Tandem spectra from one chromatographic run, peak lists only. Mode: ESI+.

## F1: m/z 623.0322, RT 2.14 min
540.0060 1.000
623.0311 0.855
477.9878 0.385
558.0185 0.342
475.9952 0.247
393.9689 0.232
455.9871 0.212
413.9780 0.140
415.9673 0.139
541.0072 0.112
331.9534 0.104
351.9597 0.095
289.9425 0.069
457.9813 0.062
478.9864 0.054
395.9643 0.052
290.9288 0.050
353.9570 0.050
329.9598 0.048
373.9592 0.046
311.9493 0.046
269.9356 0.043

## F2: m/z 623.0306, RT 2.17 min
540.0057 1.000
623.0322 0.858
477.9905 0.352
558.0168 0.323
475.9930 0.233
393.9682 0.228
455.9875 0.203
415.9729 0.158
413.9749 0.157
331.9518 0.147
541.0084 0.119
351.9568 0.086
289.9435 0.070
457.9797 0.066
269.9379 0.058
395.9613 0.056
287.9455 0.054
290.9297 0.052
353.9541 0.050
291.9394 0.050
478.9840 0.047
416.9599 0.044

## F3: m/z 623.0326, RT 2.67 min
540.0063 1.000
623.0323 0.927
477.9901 0.341
558.0175 0.301
475.9909 0.237
393.9700 0.228
455.9883 0.183
415.9724 0.163
541.0057 0.119
331.9493 0.118
413.9752 0.118
351.9610 0.106
289.9432 0.062
291.9385 0.056
353.9557 0.049
478.9777 0.049
457.9847 0.045
373.9655 0.044
416.9629 0.041
333.9474 0.041
125.9919 0.037
287.9491 0.036

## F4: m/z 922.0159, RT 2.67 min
922.0165 1.000
301.0723 0.222
301.0312 0.034
789.9898 0.022
302.0806 0.021
279.1079 0.015
678.9863 0.013
303.0476 0.011
677.9794 0.011
565.9445 0.010
789.8624 0.008
266.9621 0.008
302.0363 0.008
721.0927 0.008
204.0294 0.007
565.0676 0.007

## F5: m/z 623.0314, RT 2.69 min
540.0065 1.000
623.0333 0.939
477.9888 0.374
558.0189 0.320
475.9950 0.228
455.9881 0.216
393.9690 0.207
413.9757 0.137
415.9736 0.134
331.9537 0.114
541.0103 0.111
351.9585 0.093
289.9447 0.080
457.9821 0.075
373.9641 0.053
395.9660 0.047
478.9883 0.047
287.9452 0.047
559.0176 0.044
329.9553 0.040
269.9358 0.039
291.9401 0.036

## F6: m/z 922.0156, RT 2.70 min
922.0102 1.000
301.0739 0.136
789.9940 0.029
677.9587 0.016
302.0730 0.014
303.0590 0.011
226.0090 0.010
270.9047 0.007
554.9538 0.007
453.9650 0.007
565.9777 0.007
622.0443 0.007
654.0066 0.006
300.9532 0.006
579.4261 0.006

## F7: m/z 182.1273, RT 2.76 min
139.0748 1.000
124.0473 0.454
131.9728 0.176
140.0788 0.159
126.0650 0.156
152.0779 0.088
112.1077 0.080
125.0499 0.077
132.9543 0.076
97.9648 0.070
148.9700 0.061
159.9650 0.061
154.9609 0.058
113.9603 0.053
139.1109 0.050
127.0700 0.049
123.0862 0.046
98.0502 0.045
108.0755 0.045
162.0952 0.044
166.0796 0.043

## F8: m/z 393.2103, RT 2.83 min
393.2082 1.000
120.0830 0.145
149.0226 0.103
154.9979 0.091
174.0508 0.070
313.1140 0.064
318.9393 0.064
231.9999 0.063
272.0930 0.060
365.1925 0.060
166.0359 0.056
165.0679 0.056
332.1097 0.056
175.0891 0.055

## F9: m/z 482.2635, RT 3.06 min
482.2645 1.000
244.0767 0.077
114.0675 0.075
447.9874 0.069
241.1054 0.068
308.1375 0.068
251.0495 0.066
219.0226 0.065
314.0590 0.064
288.0613 0.062
425.2060 0.062
282.0804 0.060

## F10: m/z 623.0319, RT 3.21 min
540.0049 1.000
623.0311 0.888
477.9876 0.410
558.0159 0.329
475.9933 0.245
393.9685 0.241
455.9860 0.189
413.9787 0.147
415.9736 0.144
331.9541 0.140
541.0039 0.121
351.9597 0.087
289.9416 0.081
457.9810 0.065
125.9915 0.057
290.9281 0.057
311.9468 0.053
287.9465 0.050
269.9362 0.049
478.9839 0.048
353.9523 0.047
329.9552 0.047

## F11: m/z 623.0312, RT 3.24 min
540.0061 1.000
623.0323 0.882
477.9880 0.428
558.0167 0.399
393.9715 0.241
455.9866 0.225
475.9919 0.215
415.9726 0.144
413.9767 0.143
331.9533 0.130
541.0106 0.108
351.9592 0.106
289.9422 0.070
457.9822 0.064
353.9555 0.059
478.9850 0.056
291.9369 0.055
373.9643 0.055
559.0208 0.055
290.9279 0.050
287.9447 0.045
395.9635 0.045

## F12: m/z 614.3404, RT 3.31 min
614.3436 1.000
209.1306 0.120
196.0647 0.118
277.1014 0.118
202.0549 0.113
151.0711 0.109
273.1911 0.102

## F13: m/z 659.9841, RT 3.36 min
657.3646 1.000
658.3725 0.418
658.2112 0.031

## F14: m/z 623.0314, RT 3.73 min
540.0066 1.000
623.0316 0.877
477.9890 0.401
558.0152 0.329
393.9702 0.258
475.9938 0.249
455.9856 0.195
541.0092 0.136
331.9528 0.128
413.9756 0.127
415.9714 0.126
351.9593 0.088
289.9411 0.074
457.9818 0.069
373.9633 0.067
287.9432 0.053
395.9666 0.053
125.9919 0.053
559.0128 0.050
353.9553 0.050
291.9402 0.047
329.9594 0.045

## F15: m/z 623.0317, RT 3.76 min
540.0057 1.000
623.0311 0.893
477.9892 0.397
558.0154 0.320
475.9926 0.255
393.9692 0.242
455.9856 0.193
415.9696 0.151
413.9763 0.149
541.0120 0.132
331.9517 0.122
457.9831 0.089
351.9583 0.086
289.9421 0.077
287.9463 0.063
269.9354 0.056
373.9629 0.053
559.0162 0.049
353.9557 0.049
290.9247 0.044
478.9812 0.043
391.9768 0.040

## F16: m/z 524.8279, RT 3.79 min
133.0850 1.000
177.1116 0.751
283.1775 0.187
178.1213 0.143
117.0871 0.131
175.0953 0.121
221.1315 0.110
134.0916 0.108
133.0530 0.097
332.1771 0.091
203.1283 0.083
145.0358 0.077
245.1534 0.072
178.0887 0.071
221.0995 0.071
124.0806 0.069
236.9817 0.068
342.2154 0.066
235.0977 0.063
327.2069 0.062
159.1032 0.061
113.0372 0.059

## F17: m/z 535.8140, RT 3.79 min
133.0862 1.000
177.1099 0.609
221.1378 0.401
147.9992 0.314
283.1794 0.293
462.2641 0.200
144.0790 0.192
155.0931 0.177
484.2524 0.174
114.0673 0.169
177.0754 0.159
337.2440 0.129
219.1262 0.129
126.0173 0.107
502.2675 0.106
331.1714 0.097
463.2644 0.095
222.1436 0.092
117.0918 0.088
190.1281 0.086
327.2009 0.083
287.1556 0.081

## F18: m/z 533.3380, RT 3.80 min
133.0855 1.000
177.1122 0.845
175.0931 0.186
221.1394 0.155
462.2511 0.132
283.1647 0.105
178.1206 0.101
131.0756 0.099
337.2430 0.094
133.0502 0.092
525.2957 0.087
375.2076 0.077
199.1328 0.076
209.1408 0.073
113.0628 0.073
134.0902 0.070
327.2024 0.067
171.1207 0.064
173.1315 0.064
254.1318 0.060
300.1241 0.060
353.1985 0.059

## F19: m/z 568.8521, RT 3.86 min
133.0846 1.000
177.1127 0.580
177.0886 0.146
283.1719 0.128
102.0664 0.117
239.1476 0.099
114.0669 0.079
175.0952 0.078
195.1193 0.063
454.2051 0.053
327.2053 0.051
221.1350 0.050
144.0625 0.050
178.1189 0.048
284.1811 0.044
524.7299 0.043
184.0947 0.040
231.1053 0.040
368.7765 0.040
134.0876 0.039
131.0591 0.038
246.1430 0.037

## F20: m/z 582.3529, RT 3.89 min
133.0853 1.000
177.1129 0.521
239.1442 0.138
131.0695 0.099
102.0696 0.084
558.0046 0.080
113.0564 0.072
134.0786 0.060
178.1202 0.054
283.1679 0.053
151.0942 0.049
124.0776 0.046
135.1555 0.041
230.8881 0.041
265.0592 0.040
484.1548 0.040
99.0376 0.039
248.9261 0.039
175.0908 0.038
265.1618 0.038
153.0504 0.038
445.9822 0.038

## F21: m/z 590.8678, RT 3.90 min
133.0853 1.000
177.1136 0.790
221.1397 0.243
283.1712 0.151
134.0909 0.096
239.1443 0.095
175.0952 0.086
131.0681 0.082
164.1000 0.081
265.1597 0.078
146.0877 0.071
265.1355 0.063
353.1826 0.063
266.1609 0.054
309.1299 0.054
190.8944 0.050
178.1165 0.050
375.1918 0.049
331.1591 0.047
117.0930 0.045
359.8790 0.044
157.0699 0.044

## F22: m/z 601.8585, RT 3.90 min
133.0840 1.000
177.1138 0.792
283.1759 0.207
144.0784 0.186
221.1411 0.150
239.1452 0.126
178.1146 0.118
175.0963 0.107
265.1722 0.101
179.1194 0.086
210.1224 0.081
175.0738 0.069
391.2025 0.069
117.0915 0.068
134.0871 0.062
195.1306 0.058
567.2992 0.058
287.1367 0.057
375.2049 0.052
435.2217 0.052
167.0923 0.051
243.1195 0.051

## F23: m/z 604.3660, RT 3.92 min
133.0851 1.000
177.1089 0.430
102.0690 0.114
283.1645 0.072
155.0914 0.070
195.1221 0.068
146.0862 0.056
221.1380 0.054
175.0841 0.052
131.0708 0.052
219.1129 0.045
113.0550 0.043
178.1167 0.039
283.1297 0.039
331.1697 0.038
245.1428 0.034
213.0408 0.034
361.9618 0.033
500.3560 0.033
134.0876 0.030
133.0390 0.030

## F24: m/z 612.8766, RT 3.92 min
133.0854 1.000
177.1130 0.491
283.1758 0.155
134.0907 0.111
175.0979 0.107
221.1430 0.092
117.0898 0.058
127.0419 0.055
102.0706 0.052
155.0985 0.049
164.1065 0.049
131.0685 0.047
284.1700 0.047
239.1380 0.040
177.0684 0.040
425.1956 0.036
199.1221 0.034
337.2265 0.033

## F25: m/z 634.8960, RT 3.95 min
133.0850 1.000
177.1128 0.671
221.1397 0.193
134.0846 0.126
131.0686 0.126
175.0974 0.120
309.1931 0.118
283.1749 0.115
239.1507 0.115
146.0995 0.082
113.0637 0.074
265.1641 0.072
284.1812 0.059
117.0870 0.054
159.0993 0.054
414.2796 0.052
243.1042 0.049
166.0779 0.049
283.0776 0.039
287.1495 0.038
178.1177 0.038
219.1243 0.038

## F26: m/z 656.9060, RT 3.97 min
133.0868 1.000
177.1105 0.723
221.1372 0.233
283.1743 0.129
239.1495 0.115
155.1001 0.109
219.1178 0.102
131.0726 0.096
117.0918 0.080
175.0988 0.076
134.0923 0.074
178.1192 0.065
222.1408 0.065
124.0752 0.064
115.0769 0.063
219.0989 0.058
327.1884 0.050
195.1269 0.046
265.1648 0.043
179.1207 0.042
372.2369 0.042
282.1921 0.042

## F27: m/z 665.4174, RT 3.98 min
133.0848 1.000
177.1110 0.834
622.0376 0.657
283.1752 0.324
221.1380 0.254
144.0741 0.165
131.0679 0.152
166.0919 0.118
177.0745 0.117
175.0953 0.099
155.0860 0.098
265.1634 0.097
188.1038 0.087
539.9968 0.084
134.0917 0.081
327.1854 0.079
219.1143 0.074
178.1227 0.071
178.0954 0.070
210.1137 0.066
623.0322 0.066
239.1541 0.061

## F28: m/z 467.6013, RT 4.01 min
133.0865 1.000
177.1111 0.597
221.1386 0.264
283.1768 0.198
251.0797 0.121
182.0566 0.120
188.1050 0.118
277.0993 0.114
144.0762 0.112
393.2096 0.107
277.0726 0.100
166.0951 0.098
199.0911 0.098
177.0833 0.096
287.1401 0.093
124.0756 0.087
375.1933 0.084
222.1421 0.083
309.1855 0.081
178.1138 0.074
420.2369 0.073
239.1484 0.072

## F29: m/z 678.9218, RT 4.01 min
133.0840 1.000
177.1108 0.753
283.1718 0.191
221.1344 0.139
131.0730 0.125
178.1210 0.088
622.0175 0.085
117.0898 0.078
102.0593 0.078
239.1488 0.071
139.0705 0.067
146.0893 0.063
222.1436 0.062
224.1663 0.054
219.1223 0.051
309.1902 0.049
175.0989 0.047
199.0946 0.045
284.1772 0.045
134.0881 0.044
188.0889 0.044
639.3488 0.043

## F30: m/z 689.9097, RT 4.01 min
177.1118 1.000
133.0846 0.978
221.1352 0.290
283.1754 0.235
188.0969 0.167
309.1874 0.162
219.1264 0.152
622.0275 0.152
166.0903 0.145
117.0859 0.133
243.1434 0.120
178.1161 0.119
239.1448 0.114
144.0718 0.105
210.1158 0.098
155.0950 0.098
131.0696 0.093
284.1755 0.092
265.1642 0.086
232.1292 0.085
175.0965 0.081
327.1949 0.079

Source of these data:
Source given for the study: animalia
MS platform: maXis
Preparation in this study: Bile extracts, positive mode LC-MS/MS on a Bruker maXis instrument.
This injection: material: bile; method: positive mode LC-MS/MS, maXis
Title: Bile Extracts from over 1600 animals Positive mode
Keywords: Bile Acids, Animals, Bile Salts
